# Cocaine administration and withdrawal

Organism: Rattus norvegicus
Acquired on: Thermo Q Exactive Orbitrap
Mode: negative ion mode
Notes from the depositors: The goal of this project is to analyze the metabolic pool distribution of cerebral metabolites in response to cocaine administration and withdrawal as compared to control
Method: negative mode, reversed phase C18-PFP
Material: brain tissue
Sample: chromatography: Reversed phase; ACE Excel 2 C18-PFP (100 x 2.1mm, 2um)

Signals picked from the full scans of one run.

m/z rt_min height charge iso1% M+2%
408.1 5.29 6.4e3 - - -
772.5 5.29 6.4e3 - - -
421.3 5.30 3.2e4 1 29 -
834.0 5.30 2.3e4 - - -
901.9 5.30 2.3e4 - - -
699.1 5.30 1.3e4 - - -
450.3 5.30 1.3e4 - - -
449.4 5.30 1.2e4 - - -
831.5 5.30 7.1e3 - - -
697.6 5.30 6.2e3 - - -
470.3 5.30 3.7e4 - - -
862.3 5.30 3.4e4 - - -
353.3 5.30 2.9e4 - - -
957.6 5.30 2.8e4 - - -
890.4 5.30 2.2e4 1 83 -
479.4 5.30 1.5e4 - - -
659.5 5.30 1.5e4 - - -
113.0 5.30 1.2e4 - - -
717.6 5.30 1.1e4 - - -
826.6 5.30 1.1e4 - - -
417.4 5.30 1.0e4 - - -
993.3 5.30 1.0e4 - - -
509.4 5.30 8.7e3 - - -
623.5 5.30 8.6e3 - - -
652.4 5.30 8.1e3 - - -
964.3 5.30 8.0e3 - - -
511.4 5.30 7.4e3 - - -
481.3 5.31 4.0e4 - - -
986.2 5.31 2.6e4 - - -
392.5 5.31 2.2e4 - - -
517.4 5.31 1.9e4 - - -
289.3 5.31 1.7e4 - - -
512.4 5.31 1.3e4 - - -
657.5 5.31 1.2e4 - - -
187.2 5.31 1.2e4 - - -
925.6 5.31 1.2e4 - - -
151.1 5.31 9.1e3 - - -
482.3 5.31 3.9e4 - - -
503.5 5.31 3.2e4 - - -
171.2 5.31 3.0e4 - - -
